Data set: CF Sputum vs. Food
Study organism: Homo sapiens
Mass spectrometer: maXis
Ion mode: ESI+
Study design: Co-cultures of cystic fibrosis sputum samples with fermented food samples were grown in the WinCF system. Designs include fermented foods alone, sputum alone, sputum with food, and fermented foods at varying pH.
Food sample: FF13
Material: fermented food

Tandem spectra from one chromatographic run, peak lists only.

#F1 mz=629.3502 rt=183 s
118.0879 21
141.1372 31
159.1136 26
169.1338 76
187.1072 35
191.0644 26
197.1270 100
217.1175 20
266.1482 38
278.1824 20
284.1592 28
296.1948 29
334.1646 29
365.2214 60
383.2267 74
384.2164 20
465.2971 25
471.1728 22
504.2324 21
530.2841 29
612.3819 21
629.3476 55

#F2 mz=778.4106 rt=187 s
127.0874 23
187.1080 18
212.0973 18
213.1234 18
257.1318 22
287.1481 25
364.1845 18
380.4424 18
394.1809 18
431.1810 20
454.2268 45
505.2730 18
550.5978 22
557.6072 18
564.3303 21
582.6089 19
601.2812 20
608.6100 22
619.3721 21
706.3376 18
774.4990 18
778.4071 100

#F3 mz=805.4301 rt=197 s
185.1665 30
217.0797 22
219.1334 33
320.1821 21
328.1862 32
347.1570 27
429.2287 46
460.2420 22
478.2497 24
486.2559 27
569.2991 20
575.2637 27
587.3002 43
588.2986 26
593.2769 46
594.2807 32
656.3177 35
675.3295 21
743.3795 21
769.3994 25
787.4138 51
805.4348 100

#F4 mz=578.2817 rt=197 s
84.0418 20
102.0535 19
136.0736 23
159.8289 14
169.1321 38
171.1143 39
197.1277 43
199.1064 75
200.1068 19
219.1488 21
245.1340 14
247.1434 14
280.1633 26
281.1114 19
298.1749 100
300.1642 14
329.0060 17
408.7015 14
418.2607 14
445.2477 18
477.2350 15
578.2866 32

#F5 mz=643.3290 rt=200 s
86.0951 11
129.1082 9
132.1039 12
171.1155 12
190.0845 9
217.0779 9
229.1535 100
230.1571 18
245.0787 29
255.1367 10
286.1395 25
302.0985 13
344.1903 9
352.1583 9
387.1857 35
397.1686 12
399.1473 10
410.2293 9
415.1792 41
441.2397 10
451.1910 9
643.3306 23

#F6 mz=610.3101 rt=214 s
84.0801 15
132.0751 15
133.0841 13
136.0744 83
173.0943 13
203.0630 53
247.1283 28
249.1605 100
277.1559 20
278.1550 16
279.1475 17
299.1233 14
301.0902 13
316.1526 19
334.1623 25
344.1413 17
358.1593 15
364.1844 15
365.1830 18
477.1984 13
536.2612 14
607.3193 15

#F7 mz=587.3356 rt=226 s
86.1136 11
102.0537 16
115.0482 31
129.1039 10
185.1624 14
231.1685 11
243.1301 15
244.0917 100
247.1954 12
258.1537 17
284.1539 10
298.1397 14
302.1669 13
315.1650 17
329.1812 12
343.1564 12
357.1754 40
358.1769 11
411.2158 12
444.5198 11
456.2399 18
471.1857 13

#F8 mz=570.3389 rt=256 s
84.0781 14
102.0525 15
160.0449 13
171.1450 12
172.0799 14
183.0984 14
184.0741 100
194.1485 13
238.1044 13
240.1244 17
267.1370 13
276.9925 14
294.1832 13
332.1463 13
334.1782 14
335.1709 14
353.2514 14
429.2922 15
431.1930 14
434.2612 16
438.2469 12
554.3257 12

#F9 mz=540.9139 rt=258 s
98.0580 14
121.0285 15
158.0943 15
207.8829 14
210.0686 32
240.1700 15
253.0866 15
265.1620 14
282.1641 17
352.9039 17
352.9464 52
352.9972 20
354.9450 25
356.9418 15
379.0340 48
381.0310 100
443.9453 14
446.0210 16
506.0277 15
538.9161 28
539.3499 19
540.9138 35

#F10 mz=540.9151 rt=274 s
148.0010 15
153.0034 27
160.1507 16
184.0671 15
198.1352 15
199.1802 20
200.9571 15
210.0653 44
234.9954 15
274.0309 24
307.2226 16
352.9464 57
353.9544 18
354.9468 63
379.0314 82
380.0320 27
380.9814 20
381.0301 100
382.0347 39
444.9288 30
538.9099 20
540.9157 42

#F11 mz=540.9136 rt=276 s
98.9855 15
120.0792 23
141.1053 14
142.1023 18
152.9997 50
218.1292 16
253.1818 14
272.1181 14
325.1232 15
352.9470 64
353.9491 23
354.9458 69
355.9465 27
357.9549 16
379.0341 100
380.0428 30
381.0297 58
381.0746 19
382.0380 15
394.1967 16
538.9192 49
540.9139 60

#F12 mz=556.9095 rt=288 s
151.9886 16
168.1676 16
270.1042 18
271.1113 21
282.0942 19
298.0960 43
299.1061 21
300.9865 17
322.0553 16
377.0123 24
378.0173 50
379.0189 33
379.0606 22
407.0112 20
431.2592 17
457.9830 44
458.9393 100
458.9801 37
459.9459 18
459.9865 23
460.9400 57
540.8982 25
